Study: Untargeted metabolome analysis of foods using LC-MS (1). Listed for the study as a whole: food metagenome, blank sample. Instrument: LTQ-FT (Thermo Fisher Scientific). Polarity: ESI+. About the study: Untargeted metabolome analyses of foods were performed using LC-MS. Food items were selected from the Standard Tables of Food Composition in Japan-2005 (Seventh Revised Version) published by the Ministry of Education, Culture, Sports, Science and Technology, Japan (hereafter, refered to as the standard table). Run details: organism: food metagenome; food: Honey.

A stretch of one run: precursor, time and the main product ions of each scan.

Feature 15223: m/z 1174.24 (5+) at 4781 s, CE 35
|Product m/z|rel_int|
|---|---|
|1155.643|100|
|1279.454|45|
|1407.714|71|
|1939.964|34|
|1964.699|89|
|1968.083|39|
|1971.143|92|
|1978.750|66|
|1988.337|55|
|1990.010|47|

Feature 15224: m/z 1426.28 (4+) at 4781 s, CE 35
|Product m/z|rel_int|
|---|---|
|1885.712|17|
|1895.148|26|
|1912.302|36|
|1924.779|11|
|1937.422|11|
|1939.011|10|
|1950.893|100|
|1952.695|25|
|1961.411|37|
|1992.648|13|

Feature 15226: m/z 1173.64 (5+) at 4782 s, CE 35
|Product m/z|rel_int|
|---|---|
|1857.297|20|
|1901.989|20|
|1914.780|21|
|1920.810|26|
|1941.447|25|
|1961.428|33|
|1979.237|20|
|1991.455|42|
|1992.092|72|
|1994.552|100|

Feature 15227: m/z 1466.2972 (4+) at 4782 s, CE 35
|Product m/z|rel_int|
|---|---|
|1877.336|56|
|1900.927|18|
|1920.343|19|
|1938.844|30|
|1942.535|58|
|1952.858|100|
|1965.706|17|
|1986.745|45|
|1991.225|40|
|1998.082|26|

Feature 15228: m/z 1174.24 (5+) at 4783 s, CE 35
|Product m/z|rel_int|
|---|---|
|1155.677|41|
|1279.624|11|
|1407.578|31|
|1902.978|27|
|1938.501|12|
|1946.295|100|
|1971.320|36|
|1973.462|14|
|1990.355|19|
|1991.203|19|

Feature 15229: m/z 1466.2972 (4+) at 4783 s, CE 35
|Product m/z|rel_int|
|---|---|
|1892.845|13|
|1925.524|49|
|1933.636|21|
|1966.011|21|
|1977.960|100|
|1982.017|18|
|1984.350|16|
|1988.721|36|
|1991.105|27|
|1992.113|58|

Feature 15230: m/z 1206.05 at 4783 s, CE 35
|Product m/z|rel_int|
|---|---|
|1056.424|53|
|1187.776|100|

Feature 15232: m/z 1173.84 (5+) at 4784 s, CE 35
|Product m/z|rel_int|
|---|---|
|1125.937|38|
|1155.365|100|
|1407.413|55|
|1914.842|87|
|1916.810|73|
|1961.857|42|
|1984.684|95|
|1989.776|31|
|1994.632|81|
|1995.903|30|

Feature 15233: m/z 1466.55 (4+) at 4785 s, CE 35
|Product m/z|rel_int|
|---|---|
|1885.839|7|
|1933.654|100|
|1937.032|13|
|1949.069|7|
|1959.340|48|
|1977.167|26|
|1980.662|17|
|1990.095|41|
|1996.275|64|
|1998.828|64|

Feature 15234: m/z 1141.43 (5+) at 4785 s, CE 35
|Product m/z|rel_int|
|---|---|
|1123.038|11|
|1910.906|21|
|1921.874|7|
|1938.920|8|
|1955.152|10|
|1962.214|8|
|1962.990|100|
|1972.061|10|
|1984.410|59|
|1987.413|30|

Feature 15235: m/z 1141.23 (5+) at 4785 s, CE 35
|Product m/z|rel_int|
|---|---|
|1887.088|20|
|1942.949|12|
|1951.168|23|
|1953.859|15|
|1957.743|34|
|1963.939|13|
|1967.779|30|
|1987.010|13|
|1994.357|100|
|1997.863|13|

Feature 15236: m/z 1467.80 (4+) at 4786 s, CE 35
|Product m/z|rel_int|
|---|---|
|1876.966|11|
|1920.748|5|
|1949.595|7|
|1953.512|15|
|1983.410|11|
|1987.110|62|
|1989.098|100|
|1991.246|9|
|1994.779|17|
|1997.644|25|

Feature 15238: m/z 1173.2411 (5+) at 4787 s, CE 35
|Product m/z|rel_int|
|---|---|
|1155.428|40|
|1933.444|67|
|1934.283|37|
|1948.413|34|
|1953.041|39|
|1961.308|100|
|1975.718|45|
|1978.555|42|
|1987.342|43|
|1993.783|52|

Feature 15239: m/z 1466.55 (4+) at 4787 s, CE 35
|Product m/z|rel_int|
|---|---|
|1905.406|23|
|1919.161|58|
|1965.262|33|
|1980.803|61|
|1984.452|37|
|1989.574|23|
|1992.765|100|
|1995.613|47|
|1997.436|39|
|1998.732|93|

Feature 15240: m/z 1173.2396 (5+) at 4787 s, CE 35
|Product m/z|rel_int|
|---|---|
|1126.253|27|
|1155.543|100|
|1279.618|27|
|1307.827|46|
|1407.553|39|
|1964.962|29|
|1977.970|38|
|1984.934|14|
|1986.077|63|
|1989.765|17|

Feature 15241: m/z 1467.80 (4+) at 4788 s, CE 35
|Product m/z|rel_int|
|---|---|
|1862.135|14|
|1882.081|10|
|1885.491|17|
|1894.625|12|
|1907.331|29|
|1919.009|100|
|1974.436|17|
|1988.161|24|
|1998.225|30|
|1999.206|15|

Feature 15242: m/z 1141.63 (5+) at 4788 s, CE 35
|Product m/z|rel_int|
|---|---|
|1093.890|40|
|1123.040|74|
|1267.196|33|
|1367.108|82|
|1784.841|100|
|1881.181|46|
|1920.154|45|
|1952.947|34|
|1965.373|32|
|1988.933|52|

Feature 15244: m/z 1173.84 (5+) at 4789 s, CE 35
|Product m/z|rel_int|
|---|---|
|1155.504|49|
|1407.322|39|
|1961.885|100|
|1968.076|40|
|1973.301|77|
|1987.714|46|
|1989.276|33|
|1991.313|54|
|1997.307|31|
|1998.399|67|

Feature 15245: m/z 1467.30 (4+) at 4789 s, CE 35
|Product m/z|rel_int|
|---|---|
|1883.012|14|
|1928.936|4|
|1952.371|11|
|1959.363|7|
|1967.786|16|
|1971.934|7|
|1982.221|6|
|1983.847|34|
|1986.866|100|
|1990.218|26|

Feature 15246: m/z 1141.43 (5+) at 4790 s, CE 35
|Product m/z|rel_int|
|---|---|
|1924.411|27|
|1930.929|4|
|1960.196|24|
|1960.999|14|
|1984.869|4|
|1988.460|7|
|1990.095|100|
|1992.145|12|
|1995.022|7|

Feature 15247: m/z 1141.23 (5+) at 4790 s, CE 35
|Product m/z|rel_int|
|---|---|
|1832.986|10|
|1943.870|29|
|1952.386|13|
|1971.886|10|
|1977.241|12|
|1983.997|24|
|1984.795|100|
|1985.946|16|
|1993.675|10|
|1995.725|12|

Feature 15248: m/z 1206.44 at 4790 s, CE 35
|Product m/z|rel_int|
|---|---|
|1076.574|31|
|1155.145|33|
|1184.332|48|
|1188.024|100|

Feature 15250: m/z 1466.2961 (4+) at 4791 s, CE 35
|Product m/z|rel_int|
|---|---|
|1841.980|8|
|1907.938|9|
|1948.473|35|
|1949.933|25|
|1957.090|100|
|1965.114|29|
|1968.768|23|
|1985.431|55|
|1996.975|9|
|1998.915|8|

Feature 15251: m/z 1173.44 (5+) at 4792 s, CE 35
|Product m/z|rel_int|
|---|---|
|1916.073|16|
|1944.989|22|
|1949.191|20|
|1956.403|49|
|1958.921|18|
|1967.188|22|
|1975.112|100|
|1977.762|33|
|1981.125|25|
|1988.082|28|

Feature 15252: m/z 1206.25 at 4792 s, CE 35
|Product m/z|rel_int|
|---|---|
|696.156|38|
|1129.626|24|
|1158.597|37|
|1187.653|100|

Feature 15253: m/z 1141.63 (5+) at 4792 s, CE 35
|Product m/z|rel_int|
|---|---|
|1861.214|13|
|1956.740|29|
|1962.946|14|
|1970.064|31|
|1975.535|19|
|1982.373|100|
|1984.402|44|
|1993.471|19|
|1994.643|14|
|1997.624|71|

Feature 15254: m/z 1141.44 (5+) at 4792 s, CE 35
|Product m/z|rel_int|
|---|---|
|1824.592|11|
|1926.151|69|
|1930.597|100|
|1934.465|69|
|1951.326|11|
|1955.885|28|
|1974.992|14|
|1979.298|13|
|1988.561|62|
|1996.019|19|

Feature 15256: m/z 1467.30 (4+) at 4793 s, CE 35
|Product m/z|rel_int|
|---|---|
|1892.691|21|
|1899.365|15|
|1946.289|24|
|1947.914|35|
|1956.642|18|
|1969.914|14|
|1983.551|100|
|1990.924|22|
|1991.743|39|
|1997.770|18|

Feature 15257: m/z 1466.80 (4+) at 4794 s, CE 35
|Product m/z|rel_int|
|---|---|
|1907.315|13|
|1918.417|26|
|1922.694|17|
|1925.904|100|
|1947.716|65|
|1964.680|13|
|1969.156|93|
|1983.189|54|
|1997.946|90|
|1999.089|23|

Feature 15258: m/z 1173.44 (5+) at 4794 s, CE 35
|Product m/z|rel_int|
|---|---|
|1917.141|73|
|1920.962|69|
|1945.574|82|
|1948.405|71|
|1968.397|65|
|1971.594|73|
|1972.492|65|
|1978.364|81|
|1989.672|59|
|1991.562|100|
